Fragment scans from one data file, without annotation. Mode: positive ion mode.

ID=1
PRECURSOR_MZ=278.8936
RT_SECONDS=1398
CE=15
#Product m/z,norm. int.
80.9480,999
90.9766,79
107.9668,33
149.0235,353
210.9058,77
211.0256,36
220.9345,71
229.0361,274
233.0696,68
251.0800,63
278.8953,77
//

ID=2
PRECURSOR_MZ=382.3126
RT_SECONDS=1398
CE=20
#Product m/z,norm. int.
59.0495,37
103.0749,999
175.1313,70
382.3133,266
//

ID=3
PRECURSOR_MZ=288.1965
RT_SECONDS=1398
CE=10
#Product m/z,norm. int.
80.9480,7
90.9770,13
206.8863,5
220.9350,56
223.9038,9
224.8964,17
241.9150,6
242.9072,11
246.8601,6
247.8931,31
247.9125,7
264.8727,5
264.9294,5
265.9039,50
288.1963,999
//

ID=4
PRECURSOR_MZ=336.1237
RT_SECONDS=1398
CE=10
#Product m/z,norm. int.
80.9479,17
178.2245,9
254.8567,21
271.8689,91
272.8678,40
289.8790,23
294.8836,74
295.8835,30
312.8943,25
313.1687,18
318.1132,48
331.9171,36
336.1237,999
//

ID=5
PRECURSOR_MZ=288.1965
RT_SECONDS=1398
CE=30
#Product m/z,norm. int.
80.9481,11
84.9600,12
90.9769,54
106.0864,8
157.8978,9
175.9085,19
176.0837,10
177.0915,40
195.9094,9
217.1101,48
219.8981,22
224.8968,21
224.9717,8
237.9085,51
242.9074,18
247.1697,148
260.9248,8
288.1963,999
//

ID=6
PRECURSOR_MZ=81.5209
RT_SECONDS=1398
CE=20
#Product m/z,norm. int.
54.0340,34
56.9650,999
70.0128,72
79.0182,221
//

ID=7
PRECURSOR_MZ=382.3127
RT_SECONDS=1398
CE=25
#Product m/z,norm. int.
59.0495,66
87.0439,43
103.0750,999
119.0695,34
//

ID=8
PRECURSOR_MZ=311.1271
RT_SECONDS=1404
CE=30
#Product m/z,norm. int.
80.9480,58
84.9599,65
97.1013,41
109.0449,105
141.9590,42
142.9389,999
219.9094,64
223.1122,80
237.9195,38
247.9043,86
262.1031,51
265.1593,138
268.3008,62
269.3042,71
270.9185,65
283.1698,58
288.9292,62
311.1276,183
//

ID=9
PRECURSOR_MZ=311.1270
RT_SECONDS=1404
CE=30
#Product m/z,norm. int.
80.9478,162
84.9597,67
90.9766,116
107.9669,51
142.9387,999
178.2256,55
182.0229,58
184.8891,186
223.1118,71
242.9239,56
265.1582,110
268.9417,47
293.1297,53
311.1258,127
//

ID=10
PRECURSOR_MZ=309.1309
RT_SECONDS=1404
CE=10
#Product m/z,norm. int.
80.9476,40
90.9768,80
122.0573,24
158.9638,20
182.9682,20
185.9184,16
224.0295,22
240.9022,73
247.0014,37
262.8838,45
262.9758,16
270.9806,16
272.9958,20
274.0202,32
285.8715,49
291.0064,25
303.9212,17
309.1306,999
//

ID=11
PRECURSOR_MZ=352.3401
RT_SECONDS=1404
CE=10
#Product m/z,norm. int.
75.9216,15
80.9481,18
134.8589,17
179.9518,13
204.9570,17
250.9389,18
268.1372,19
306.9081,18
311.1270,153
328.8280,30
328.8839,36
329.3237,194
329.8272,23
329.9233,49
335.2405,34
335.2787,24
338.1271,17
352.3401,999
//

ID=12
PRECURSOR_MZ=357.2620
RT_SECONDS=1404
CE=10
#Product m/z,norm. int.
80.9481,21
154.9374,15
170.0428,15
174.9879,13
218.9471,18
220.9350,30
279.1968,16
288.2756,17
288.9224,47
315.8419,53
315.8865,15
316.8512,19
333.8268,28
333.8524,106
333.9167,53
334.8250,27
339.2713,34
357.2618,999
//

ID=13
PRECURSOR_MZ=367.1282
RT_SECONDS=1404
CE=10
#Product m/z,norm. int.
90.9767,42
107.9669,46
220.9349,111
321.1227,999
325.8706,91
325.9645,32
343.8003,42
343.8803,140
344.8273,65
362.8406,41
367.1305,102
//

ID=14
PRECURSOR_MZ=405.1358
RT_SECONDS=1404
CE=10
#Product m/z,norm. int.
213.9317,136
232.9293,149
236.9479,117
282.1360,104
341.0932,195
341.8008,79
359.1046,100
363.8476,187
364.1095,999
364.1464,430
364.8179,149
377.1127,72
381.8576,254
382.1202,591
382.1578,253
399.8684,105
400.1300,304
405.1352,498
//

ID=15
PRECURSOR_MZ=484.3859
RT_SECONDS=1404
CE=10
#Product m/z,norm. int.
69.0181,23
105.1375,24
118.9919,47
150.8232,32
151.8616,43
232.8370,43
252.1871,47
327.1986,40
343.7630,42
398.7854,44
446.0736,24
467.3585,336
484.3848,999
//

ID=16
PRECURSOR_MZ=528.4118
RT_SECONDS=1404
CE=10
#Product m/z,norm. int.
64.0372,67
65.0118,66
135.8535,37
148.0183,64
175.8027,63
176.9933,62
177.1124,55
264.7321,58
285.1510,43
341.8606,66
370.0156,61
380.6717,56
390.1604,67
481.7192,58
511.3846,170
528.4116,999
//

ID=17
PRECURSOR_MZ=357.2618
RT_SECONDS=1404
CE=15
#Product m/z,norm. int.
59.9400,12
78.9473,13
80.9479,23
81.9746,13
96.9980,13
168.9203,17
224.0084,11
258.8890,13
287.8853,18
288.9229,30
310.9012,14
315.8416,39
316.9159,13
321.1225,21
333.8525,63
333.9158,21
339.2719,18
357.2619,999
//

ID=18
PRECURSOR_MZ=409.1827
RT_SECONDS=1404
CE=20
#Product m/z,norm. int.
80.9480,145
90.9766,44
107.9667,34
110.0484,15
220.9346,66
248.8999,28
262.1028,29
282.9048,36
330.0152,26
344.7984,49
345.7961,38
346.0434,26
365.1507,28
385.8000,55
386.7984,87
391.2743,37
399.9875,30
409.1828,999
//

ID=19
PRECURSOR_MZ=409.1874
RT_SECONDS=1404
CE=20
#Product m/z,norm. int.
80.9481,113
86.0689,21
89.0597,32
90.9765,34
107.9669,22
134.1128,28
168.8378,14
182.0843,25
220.9340,78
242.2191,23
278.8936,31
316.8022,25
340.8630,35
344.7982,29
368.7925,26
386.7986,44
399.7000,22
409.1825,999
//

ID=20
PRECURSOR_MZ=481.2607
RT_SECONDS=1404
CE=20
#Product m/z,norm. int.
58.0501,19
61.0436,37
89.8655,20
98.8569,30
111.0662,30
146.0169,33
184.1124,24
198.7946,36
217.0079,39
302.3575,32
308.7518,40
360.2072,63
366.1698,47
391.0114,34
397.9551,34
471.4878,37
481.2629,999
//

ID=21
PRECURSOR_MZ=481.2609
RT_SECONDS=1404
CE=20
#Product m/z,norm. int.
115.0860,22
120.9579,22
179.9222,22
193.0852,24
213.1498,27
225.1245,26
301.8757,33
315.9941,25
324.8052,25
331.1040,23
341.7079,24
360.2074,49
375.1703,23
405.9211,24
439.8162,26
440.1625,32
457.5173,27
481.2632,999
//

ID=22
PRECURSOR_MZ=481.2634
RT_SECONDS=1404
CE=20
#Product m/z,norm. int.
74.0784,33
86.0669,25
177.0567,34
185.2028,30
203.7832,34
215.0535,32
219.8214,32
234.9081,33
256.2487,26
262.1239,17
292.8990,32
301.8769,43
360.2080,43
389.8510,31
413.1945,30
440.1650,49
481.2634,999
//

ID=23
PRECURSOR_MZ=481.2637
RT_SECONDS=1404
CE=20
#Product m/z,norm. int.
62.9100,32
70.0570,30
95.1269,32
105.0190,19
178.2269,102
184.1837,31
195.0620,27
211.8665,32
273.1109,30
282.9039,32
360.2097,44
373.6828,31
481.2631,999
//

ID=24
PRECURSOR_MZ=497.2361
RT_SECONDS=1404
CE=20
#Product m/z,norm. int.
71.0260,25
80.9479,32
85.8839,25
144.0768,26
153.0198,17
172.8360,15
178.2288,46
179.8213,14
187.0395,25
326.9421,25
490.5273,28
497.2368,999
//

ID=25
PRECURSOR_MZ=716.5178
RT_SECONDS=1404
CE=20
#Product m/z,norm. int.
59.0491,44
89.0599,39
101.0599,999
107.0903,34
113.8952,31
133.0863,39
178.2263,46
206.2222,31
206.9320,33
233.1743,33
430.1812,35
531.6085,43
653.5599,35
//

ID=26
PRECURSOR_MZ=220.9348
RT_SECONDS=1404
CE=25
#Product m/z,norm. int.
80.9478,40
82.8825,31
82.9450,39
84.9596,31
89.0598,39
90.0551,48
90.9768,999
133.1011,47
138.9589,53
161.1324,51
180.0000,35
185.1321,31
198.0246,135
//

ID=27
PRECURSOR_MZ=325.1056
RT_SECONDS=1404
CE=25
#Product m/z,norm. int.
114.0658,47
142.9384,999
284.2949,108
325.1055,805
//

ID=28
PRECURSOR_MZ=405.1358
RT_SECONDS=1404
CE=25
#Product m/z,norm. int.
115.9645,236
133.9750,145
155.9958,239
156.9909,130
196.0634,117
213.9320,126
231.9427,289
232.9289,254
236.9479,106
241.1109,232
250.9394,999
254.9583,105
255.9450,149
269.9102,153
273.9552,568
296.9716,134
341.1311,150
359.8137,93
//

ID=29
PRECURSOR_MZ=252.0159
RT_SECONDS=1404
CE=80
#Product m/z,norm. int.
51.9399,45
56.9650,999
57.9349,41
79.0543,30
95.0492,33
98.9754,36
100.0757,49
119.0015,38
150.0552,42
//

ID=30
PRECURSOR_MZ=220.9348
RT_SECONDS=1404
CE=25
#Product m/z,norm. int.
80.9478,37
89.0597,43
90.9768,999
138.9586,34
178.2271,39
179.9998,31
198.0242,122
//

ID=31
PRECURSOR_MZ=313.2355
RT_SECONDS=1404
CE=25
#Product m/z,norm. int.
80.9478,14
84.9599,24
91.0543,17
144.9570,27
161.9697,18
162.9676,18
192.9109,24
202.8952,18
220.9059,48
230.8902,53
232.9285,24
248.9008,130
249.9186,38
266.9114,25
267.9290,41
271.9171,17
308.9004,28
313.2353,999
//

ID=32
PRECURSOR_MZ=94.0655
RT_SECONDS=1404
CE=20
#Product m/z,norm. int.
62.0241,67
71.0294,999
78.0372,65
80.0347,213
82.0139,38
94.0655,586
//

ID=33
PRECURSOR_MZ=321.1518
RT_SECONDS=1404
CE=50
#Product m/z,norm. int.
51.0811,41
64.9774,62
80.9477,120
84.9598,245
102.9701,65
129.0528,67
150.8138,57
153.1286,51
158.8751,55
173.0785,943
184.8594,114
184.8893,276
215.0882,73
216.1342,53
252.1691,57
265.7031,32
321.1520,999
//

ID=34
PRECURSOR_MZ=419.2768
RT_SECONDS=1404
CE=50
#Product m/z,norm. int.
56.9642,106
83.0097,96
116.9840,189
130.9995,94
148.9253,300
149.0229,228
154.9998,186
157.0154,387
169.0154,142
171.0312,365
172.9426,188
173.0103,610
175.0258,101
187.0258,126
196.0265,104
239.1316,999
257.1420,326
419.2779,145
//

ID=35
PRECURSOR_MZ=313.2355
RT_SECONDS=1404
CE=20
#Product m/z,norm. int.
91.0543,20
144.9570,16
149.0234,10
161.9698,13
162.9675,19
220.9059,16
230.8903,69
231.9081,7
248.9009,191
249.9185,49
266.9114,47
267.1746,7
267.9294,57
271.9170,25
277.0960,22
290.8891,8
308.9005,38
313.2354,999
//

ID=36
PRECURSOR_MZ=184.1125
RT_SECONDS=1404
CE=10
#Product m/z,norm. int.
101.9502,9
117.9801,6
119.9608,7
137.9714,8
142.9769,9
160.9873,31
161.9699,9
178.9979,17
184.1125,999
//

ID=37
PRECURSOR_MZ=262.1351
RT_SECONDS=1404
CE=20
#Product m/z,norm. int.
262.1346,999
//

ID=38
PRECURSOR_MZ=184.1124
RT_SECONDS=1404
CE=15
#Product m/z,norm. int.
101.9502,22
107.0733,7
117.9801,12
119.9608,16
137.9714,19
141.9837,6
142.9768,9
160.9873,23
161.9697,5
169.0889,5
178.9980,8
184.1124,999
//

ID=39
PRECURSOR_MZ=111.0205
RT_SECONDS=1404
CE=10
#Product m/z,norm. int.
78.9994,72
79.0183,84
88.0047,365
88.0236,80
91.0063,229
91.0239,55
97.0100,36
100.0116,929
111.0208,999
//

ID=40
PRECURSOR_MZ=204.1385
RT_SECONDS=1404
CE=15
#Product m/z,norm. int.
113.9637,23
116.9517,28
119.9727,15
126.0550,16
136.9855,23
160.9744,14
162.9903,51
173.9974,20
176.9721,40
178.0033,18
178.9851,14
179.0002,27
180.9554,66
180.9769,18
181.0008,15
192.0082,41
202.0032,14
204.1384,999
//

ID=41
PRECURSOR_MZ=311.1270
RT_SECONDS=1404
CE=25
#Product m/z,norm. int.
80.9479,34
141.9587,44
142.9389,999
219.9092,31
223.1121,33
229.8938,44
247.9040,117
265.1591,140
270.9182,52
283.1696,144
288.9287,85
311.1268,682
//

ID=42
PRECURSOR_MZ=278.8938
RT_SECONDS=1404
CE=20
#Product m/z,norm. int.
80.9481,999
90.9768,100
149.0235,330
210.9062,43
211.0254,253
220.9345,37
229.0361,236
233.0703,137
255.8798,49
//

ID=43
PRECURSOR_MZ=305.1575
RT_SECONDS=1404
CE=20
#Product m/z,norm. int.
305.1576,999
//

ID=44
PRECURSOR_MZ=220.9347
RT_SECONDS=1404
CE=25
#Product m/z,norm. int.
80.9479,50
89.0596,82
90.9768,999
156.9694,43
198.0245,126
//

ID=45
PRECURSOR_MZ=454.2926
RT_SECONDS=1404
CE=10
#Product m/z,norm. int.
414.3003,5
454.2926,999
//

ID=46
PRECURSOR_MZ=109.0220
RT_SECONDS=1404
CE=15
#Product m/z,norm. int.
70.9419,70
71.9403,48
72.9372,54
74.9977,152
77.0011,89
77.9987,89
84.0028,46
86.0062,999
87.0039,982
88.9521,47
90.9474,36
95.0114,115
96.0090,115
98.0132,103
109.0218,31
//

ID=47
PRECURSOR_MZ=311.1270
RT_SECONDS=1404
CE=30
#Product m/z,norm. int.
84.9599,59
140.9615,32
141.9590,35
142.9389,999
191.9142,32
219.9092,48
223.1118,65
229.8935,35
247.9040,71
260.9339,33
265.1591,158
270.9189,50
283.1699,80
288.9283,78
311.1267,238
//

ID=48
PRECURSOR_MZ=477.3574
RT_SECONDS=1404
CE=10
#Product m/z,norm. int.
137.0591,9
178.2309,6
341.3048,33
437.0547,21
455.0659,9
477.3571,999
//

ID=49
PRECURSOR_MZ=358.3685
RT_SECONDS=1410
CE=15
#Product m/z,norm. int.
220.9348,7
228.9981,5
358.3682,999
//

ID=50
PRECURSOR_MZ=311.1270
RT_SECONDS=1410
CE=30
#Product m/z,norm. int.
84.9600,133
109.0449,101
113.9640,51
141.9588,73
142.9389,999
191.9139,57
219.9098,122
223.1124,132
237.9194,54
247.9041,119
260.9341,61
262.1026,60
265.1591,282
265.9150,66
270.9188,60
283.1692,196
288.9287,172
311.1267,239
//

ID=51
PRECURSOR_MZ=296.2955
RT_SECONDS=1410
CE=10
#Product m/z,norm. int.
214.9182,338
232.9288,558
250.9394,153
255.9449,112
273.9554,34
296.2955,999
//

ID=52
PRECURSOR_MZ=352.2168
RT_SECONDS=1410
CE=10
#Product m/z,norm. int.
80.9480,44
114.0661,113
178.2148,44
220.9344,31
287.8554,32
310.8181,31
310.8714,34
311.1269,583
311.1513,91
311.1902,417
311.8169,52
312.1490,31
329.2005,999
329.3241,79
329.9221,50
335.2798,269
347.2121,174
352.2166,202
//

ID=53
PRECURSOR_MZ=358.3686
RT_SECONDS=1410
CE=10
#Product m/z,norm. int.
220.9349,6
358.3683,999
//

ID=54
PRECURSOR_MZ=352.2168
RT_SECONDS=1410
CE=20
#Product m/z,norm. int.
80.9480,110
90.9769,54
114.0665,95
195.1233,74
214.9173,77
224.0302,78
232.9282,48
287.8542,68
293.1786,87
306.9081,61
311.1269,724
311.1516,56
311.1899,581
329.2002,999
329.3242,56
335.2795,61
347.2111,152
352.2160,112
//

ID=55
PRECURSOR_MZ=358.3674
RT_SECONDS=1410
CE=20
#Product m/z,norm. int.
80.9481,999
90.9769,753
178.2275,282
206.9292,332
220.9346,928
228.9978,605
229.9959,284
291.0078,196
318.8769,280
335.8484,282
335.9466,215
//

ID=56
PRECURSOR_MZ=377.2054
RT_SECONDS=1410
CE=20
#Product m/z,norm. int.
80.9480,95
82.9448,23
90.9767,80
156.1380,25
178.2275,30
228.9978,24
238.9069,20
239.9045,21
277.1168,67
290.9674,19
310.9065,20
312.8986,28
321.1431,46
330.8116,19
335.9929,42
353.8210,19
354.0026,22
377.2053,999
//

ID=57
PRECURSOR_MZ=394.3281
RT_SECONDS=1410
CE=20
#Product m/z,norm. int.
80.9479,5
178.2265,11
214.9176,12
232.9280,18
250.9393,6
394.3280,999
//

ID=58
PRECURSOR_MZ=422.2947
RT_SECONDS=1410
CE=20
#Product m/z,norm. int.
80.9477,83
90.9765,32
201.1224,28
232.8900,33
233.8877,39
250.9009,105
251.8988,128
268.9110,51
269.9089,31
282.9046,42
335.2347,31
340.7856,28
357.7980,39
358.7975,36
365.1471,28
376.2881,101
394.2983,171
422.2937,999
//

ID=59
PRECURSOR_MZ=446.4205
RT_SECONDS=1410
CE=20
#Product m/z,norm. int.
80.9478,44
82.9449,19
90.9766,24
106.1321,17
143.0142,16
178.2256,36
199.1518,18
214.9176,44
228.9976,23
232.9280,65
250.9381,22
256.9063,24
381.8549,29
401.1658,33
419.1758,28
423.1134,17
442.1922,22
446.4205,999
//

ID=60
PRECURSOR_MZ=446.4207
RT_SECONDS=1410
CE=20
#Product m/z,norm. int.
71.9146,19
80.9478,53
90.9767,33
106.8514,19
107.9669,21
133.0856,24
151.1688,18
214.9174,53
228.9993,21
232.9285,92
250.9383,25
256.9057,29
345.0934,21
381.8568,25
401.1674,32
405.1002,17
419.1782,23
446.4207,999
//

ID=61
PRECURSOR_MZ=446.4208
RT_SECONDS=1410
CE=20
#Product m/z,norm. int.
54.0532,14
65.0466,14
75.9587,13
89.9838,24
117.1079,28
133.0864,23
214.9180,33
232.9285,45
337.8539,24
401.1655,36
446.4211,999
//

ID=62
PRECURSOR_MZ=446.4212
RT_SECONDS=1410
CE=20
#Product m/z,norm. int.
123.9696,13
137.1669,24
214.9180,37
232.9281,88
250.9389,40
256.9067,30
273.9578,29
276.9112,24
305.7800,23
305.9617,23
315.9150,26
381.8554,25
401.1667,48
419.1783,54
433.8720,24
446.4208,999
//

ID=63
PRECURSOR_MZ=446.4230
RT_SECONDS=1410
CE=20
#Product m/z,norm. int.
66.0824,32
68.0596,20
76.0158,30
79.8996,17
133.1484,31
162.8428,32
228.9979,32
232.9287,95
254.0634,36
277.0473,21
308.9704,32
310.1305,29
401.1663,36
419.1761,40
421.2631,31
432.1186,20
446.4213,999
//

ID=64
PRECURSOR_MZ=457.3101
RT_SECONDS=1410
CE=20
#Product m/z,norm. int.
64.0671,21
80.9479,39
90.9767,36
112.0722,21
182.8096,12
216.9807,16
251.8985,25
342.2557,23
349.3871,22
353.0636,21
400.8773,22
452.3625,21
457.3103,999
//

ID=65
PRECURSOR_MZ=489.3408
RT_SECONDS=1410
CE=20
#Product m/z,norm. int.
56.0173,10
76.0739,10
76.1039,5
83.9283,5
132.1333,10
141.9996,9
153.8631,10
156.1559,10
193.0892,8
203.0300,9
289.7502,11
305.6837,10
312.9310,10
358.1365,10
360.9827,10
373.0803,9
472.5170,8
489.3409,999
//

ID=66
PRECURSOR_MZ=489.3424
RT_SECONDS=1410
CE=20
#Product m/z,norm. int.
76.0138,19
89.0600,35
118.0013,20
141.1191,20
343.3511,35
349.4102,34
420.1820,36
427.3677,36
454.2815,34
456.9321,32
467.3328,34
472.3265,37
489.3409,999
//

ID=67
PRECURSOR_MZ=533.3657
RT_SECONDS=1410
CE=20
#Product m/z,norm. int.
59.0552,32
70.0786,19
89.0597,45
100.9701,23
133.0860,53
145.0074,28
184.0736,32
212.8068,34
297.2735,35
305.1064,34
334.7508,33
344.8770,34
351.0468,37
443.2487,35
456.9373,33
461.4162,30
516.1326,32
533.3665,999
//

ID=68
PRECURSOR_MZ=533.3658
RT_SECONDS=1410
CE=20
#Product m/z,norm. int.
65.0086,18
76.9514,15
80.9478,22
99.1048,18
113.0535,19
133.0856,28
134.8539,21
176.0540,10
178.2270,33
184.8469,20
230.9574,19
243.0566,13
259.9158,19
336.3961,10
346.3017,20
449.8659,17
513.6625,18
533.3661,999
//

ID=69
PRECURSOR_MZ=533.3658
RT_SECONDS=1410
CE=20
#Product m/z,norm. int.
61.0623,34
89.0596,60
96.9007,41
150.1670,17
174.1391,38
178.2136,35
337.2890,32
443.0051,32
533.3664,999
//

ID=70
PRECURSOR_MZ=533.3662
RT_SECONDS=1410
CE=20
#Product m/z,norm. int.
76.0008,14
78.0518,18
80.9478,44
88.9799,29
89.0597,45
90.9766,34
133.0856,34
244.9804,24
247.0622,24
355.9051,24
492.2305,21
533.3666,999
//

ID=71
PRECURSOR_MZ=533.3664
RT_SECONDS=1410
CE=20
#Product m/z,norm. int.
59.0475,21
73.0457,21
82.0023,20
84.0367,22
89.0596,30
90.9767,23
114.9302,21
133.0859,41
159.0861,19
172.0781,20
188.8014,23
199.9936,24
222.9273,19
341.3291,26
404.0759,22
431.9211,23
526.3722,22
533.3659,999
//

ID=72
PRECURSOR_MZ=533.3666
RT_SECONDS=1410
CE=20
#Product m/z,norm. int.
85.8632,27
87.0437,14
89.0595,33
106.9458,15
116.0594,25
120.1454,14
133.0858,42
142.0109,26
165.8456,26
181.1525,22
202.0360,20
232.2690,25
278.0141,20
313.7354,24
325.0854,23
360.6599,25
533.3658,999
//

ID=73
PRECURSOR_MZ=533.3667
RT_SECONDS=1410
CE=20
#Product m/z,norm. int.
89.0599,40
90.0037,18
106.8484,35
117.9367,24
140.1353,32
154.1702,33
172.1469,19
179.9309,29
217.8365,25
263.2585,33
334.1132,31
389.1012,39
432.7860,30
476.8426,34
480.1905,28
502.5269,31
533.3670,999
//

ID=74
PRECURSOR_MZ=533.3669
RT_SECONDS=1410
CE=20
#Product m/z,norm. int.
89.0599,19
133.0861,25
140.8449,16
177.9632,16
200.1062,18
215.8182,17
282.8641,20
296.0035,17
334.6969,19
342.9203,18
346.7402,16
375.3730,15
403.9465,18
410.4504,18
433.6780,16
471.7079,17
489.1718,18
533.3668,999
//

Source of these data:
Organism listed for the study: Homo sapiens
Study: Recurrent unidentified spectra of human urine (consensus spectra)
